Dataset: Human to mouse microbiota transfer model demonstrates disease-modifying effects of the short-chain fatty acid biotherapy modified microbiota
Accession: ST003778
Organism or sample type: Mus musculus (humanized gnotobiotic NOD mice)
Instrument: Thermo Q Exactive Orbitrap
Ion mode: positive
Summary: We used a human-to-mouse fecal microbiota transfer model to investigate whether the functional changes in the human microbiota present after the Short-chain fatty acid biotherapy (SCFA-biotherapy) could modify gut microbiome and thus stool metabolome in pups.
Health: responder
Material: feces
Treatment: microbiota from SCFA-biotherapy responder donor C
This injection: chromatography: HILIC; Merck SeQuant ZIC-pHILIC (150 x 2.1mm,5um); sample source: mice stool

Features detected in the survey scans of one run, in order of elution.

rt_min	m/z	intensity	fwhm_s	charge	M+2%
17.62	178.1080	1.6e6	41	-	-
17.64	430.2196	9.5e5	14	-	-
17.67	267.1571	2.3e6	22	-	-
17.67	205.1190	1.9e6	16	-	-
17.70	277.1230	1.3e6	22	-	-
17.82	260.0536	2.0e6	13	-	-
17.84	228.6143	1.8e6	21	2	-
17.84	391.1831	1.6e6	23	-	-
17.86	138.1029	2.4e6	30	-	-
17.87	307.1619	2.6e6	14	1	-
17.89	456.2208	5.3e6	20	-	-
17.89	416.2024	1.8e6	13	1	-
17.89	379.1831	1.2e6	19	-	-
17.93	264.6304	9.6e5	17	-	-
17.95	457.2238	1.3e6	21	-	-
17.96	148.1133	1.4e6	9	-	-
17.96	388.1092	1.2e6	15	-	-
18.00	351.1766	3.2e6	25	1	-
18.00	224.1134	2.2e6	36	-	-
18.00	200.1289	1.5e6	32	-	-
18.00	264.0717	1.2e6	10	-	-
18.01	116.0821	4.2e6	58	-	-
18.01	234.0776	3.3e6	67	-	-
18.01	188.1763	2.3e6	354	-	-
18.01	249.1450	1.1e6	15	-	-
18.03	148.1211	4.6e6	24	-	-
18.03	237.1604	2.6e6	31	-	-
18.03	290.1464	1.6e6	16	-	-
18.03	128.9537	1.0e6	52	-	-
18.07	294.1817	3.8e6	27	1	-
18.09	254.1502	3.0e6	24	1	-
18.09	325.1798	1.5e6	28	-	-
18.09	190.1079	1.3e6	54	-	-
18.09	455.3504	1.1e6	56	-	-
18.09	295.2019	1.1e6	18	-	-
18.11	149.1310	2.5e6	23	-	-
18.12	348.1923	2.0e6	34	1	-
18.14	148.1498	2.8e6	17	-	-
18.14	148.1821	1.4e6	21	-	-
18.15	148.1238	4.1e6	9	-	-
18.15	148.1174	3.7e6	14	-	-
18.15	324.6794	3.1e6	40	-	-
18.15	276.1961	1.8e6	150	-	-
18.15	147.1130	1.8e6	26	-	-
18.15	310.0756	1.4e6	56	-	-
18.17	164.0921	1.6e6	26	-	-
18.18	148.1433	3.7e6	14	-	-
18.18	481.2149	2.2e6	32	1	-
18.18	323.1972	1.0e6	25	-	-
18.22	220.1548	4.3e6	29	1	-
18.26	346.1767	1.7e6	32	-	-
18.26	383.1232	1.1e6	16	-	-
18.32	425.2140	1.7e6	18	1	-
18.32	228.1800	1.5e6	212	-	-
18.39	362.1676	9.7e5	21	-	-
18.40	359.1550	1.4e6	20	-	-
18.48	334.1768	1.8e6	27	1	-
18.48	267.1569	1.4e6	20	-	-
18.50	280.1766	1.1e6	26	-	-
18.59	238.1554	2.2e6	73	-	-
18.61	195.1238	1.0e6	18	-	-
18.62	330.1820	1.3e6	36	1	-
18.64	211.1447	1.3e6	87	-	-
18.69	293.1712	1.9e6	52	-	-
18.70	304.1659	9.5e5	83	-	-
18.72	199.1197	1.0e6	22	-	-
18.75	316.1369	1.2e6	15	-	-
18.76	375.2127	1.0e6	45	-	-
18.80	106.0865	1.7e6	32	-	-
18.84	159.1497	4.5e6	29	1	-
18.86	118.0865	2.0e6	96	-	-
18.89	279.1709	1.1e6	25	-	-
18.89	277.1774	9.4e5	27	-	-
18.91	266.1868	5.1e6	34	1	-
18.91	241.1553	3.3e6	45	-	-
18.91	355.2231	2.2e6	32	-	-
18.91	320.1822	1.5e6	13	-	-
18.95	143.1183	1.8e6	28	-	-
18.95	191.1549	1.1e6	86	-	-
18.97	126.0916	1.0e6	31	-	-
19.05	193.1343	1.8e6	55	-	-
19.11	281.1865	1.3e6	26	-	-
19.11	137.1076	1.1e6	34	-	-
19.13	279.1558	2.0e6	30	-	-
19.13	296.1347	1.1e6	74	-	-
19.13	309.1455	1.1e6	35	-	-
19.13	282.1938	1.1e6	22	-	-
19.28	196.1452	1.0e6	38	-	-
19.30	345.2022	9.5e5	30	-	-
19.33	243.1456	1.3e6	27	-	-
19.35	270.1817	1.1e6	43	-	-
19.41	157.1340	4.0e6	29	-	-
19.41	206.1525	1.9e6	25	-	-
19.41	144.9825	1.4e6	163	-	-
19.42	346.1765	2.2e6	41	-	-
19.46	452.2001	1.7e6	25	1	-
19.46	250.1656	9.4e5	33	-	-
19.47	296.1973	2.7e6	42	-	-
19.50	270.6430	1.1e6	12	2	-
19.55	233.1613	3.3e6	26	-	-
19.58	398.2045	2.4e6	62	-	-
19.58	242.1615	1.2e6	26	-	-
19.60	282.1570	9.8e5	22	-	-
19.61	236.1501	1.1e6	23	-	-
19.63	316.1746	2.7e6	29	-	-
19.63	167.1183	2.7e6	58	-	-
19.64	227.1590	3.9e6	29	-	-
19.69	340.1877	9.7e5	19	-	-
19.71	276.7283	1.4e6	154	-	-
19.71	157.1703	1.4e6	132	-	-
19.71	364.1869	1.3e6	41	-	-
19.74	254.1868	1.2e6	69	-	-
19.74	182.1028	1.1e6	137	-	-
19.74	423.2284	1.1e6	28	-	-
19.75	345.1814	1.7e6	26	-	-
19.79	267.1708	4.3e6	38	1	-
19.79	213.1355	1.5e6	19	-	-
19.79	273.1566	1.4e6	18	-	-
19.79	280.1399	1.2e6	40	-	-
19.80	146.1371	1.8e6	30	-	-
19.82	128.1072	2.9e6	28	1	-
19.82	326.2078	1.6e6	39	1	-
19.87	148.0971	4.3e6	95	-	-
19.90	196.1168	1.6e6	29	-	-
19.90	260.1974	1.5e6	17	-	-
19.90	374.2370	1.4e6	164	-	-
19.90	164.0672	1.1e6	177	-	-
19.95	231.1344	1.1e6	26	-	-
19.98	145.1200	3.7e6	17	-	-
19.98	271.1656	2.3e6	50	-	-
19.98	152.1277	1.5e6	20	-	-
19.98	393.2233	1.4e6	42	-	-
19.98	428.2149	1.2e6	26	-	-
19.98	350.1711	1.1e6	21	-	-
19.99	136.0971	5.1e6	36	1	-
20.01	308.1973	1.1e6	49	1	-
20.02	237.1605	2.4e6	37	1	-
20.02	228.1434	2.2e6	26	1	-
20.02	207.1134	1.4e6	27	-	-
20.02	290.1506	1.2e6	28	-	-
20.04	147.1131	3.4e6	22	1	-
20.04	253.1750	1.6e6	19	-	-
20.04	128.9537	1.2e6	121	-	-
20.04	358.1796	1.1e6	17	-	-
20.04	231.1708	1.1e6	19	-	-
20.07	257.1616	1.1e6	17	-	-
20.10	138.1120	2.0e6	17	-	-
20.12	370.2331	1.2e6	23	-	-
20.13	357.1778	5.3e6	20	-	-
20.13	97.9915	4.2e6	177	-	-
20.13	292.1872	1.9e6	16	-	-
20.13	361.1970	1.1e6	25	-	-
20.13	267.1344	1.1e6	30	-	-
20.13	405.2502	9.6e5	18	-	-
20.15	179.0926	2.1e6	22	2	-
20.15	338.2074	1.6e6	30	1	-
20.20	348.1921	2.8e6	24	-	-
20.20	537.2454	1.6e6	16	1	-
20.21	449.2401	2.3e6	19	-	-
20.21	256.1658	1.5e6	35	-	-
20.21	357.2217	9.4e5	21	-	-
20.23	465.2716	2.8e6	14	1	-
20.26	380.1818	3.6e6	21	-	-
20.28	227.1505	1.1e6	20	-	-
20.31	197.1291	4.8e6	32	1	-
20.31	356.2182	4.5e6	26	-	-
20.31	336.1920	2.2e6	26	-	-
20.31	137.1076	1.4e6	32	-	-
20.31	215.6553	1.3e6	15	-	-
20.31	367.1862	1.1e6	26	-	-
20.32	404.1342	1.8e6	15	1	-
20.32	248.6353	1.1e6	17	-	-
20.32	263.1611	9.7e5	15	-	-
20.34	398.1937	2.3e6	14	-	-
20.36	236.1499	3.0e6	18	-	-
20.36	264.1712	2.4e6	32	-	-
20.36	228.1337	1.2e6	34	-	-
20.36	301.1759	1.2e6	25	-	-
20.37	155.1181	1.7e6	18	-	-
20.37	326.1704	1.1e6	18	-	-
20.37	310.1884	1.1e6	11	-	-
20.39	292.1515	5.2e6	18	-	-
20.39	369.0973	1.4e6	16	-	-
20.39	373.1749	1.3e6	34	-	-
20.39	387.1075	1.1e6	17	-	-
20.42	341.2630	4.9e6	222	-	-
20.42	312.1918	3.7e6	22	1	-
20.42	280.1659	2.9e6	19	1	-
20.42	149.1076	1.5e6	43	-	-
20.42	387.2493	1.4e6	33	-	-
20.42	166.1079	1.3e6	27	-	-
20.42	182.1293	1.1e6	25	-	-
20.43	151.6359	2.8e6	10	-	-
20.43	292.6531	1.6e6	16	-	-
20.43	224.1762	1.3e6	15	-	-
20.43	151.6752	1.2e6	7	-	-
20.43	366.2020	1.2e6	33	-	-
20.45	151.6091	2.1e6	12	-	-
20.45	445.2412	2.1e6	12	-	-
20.45	244.1783	1.1e6	13	-	-
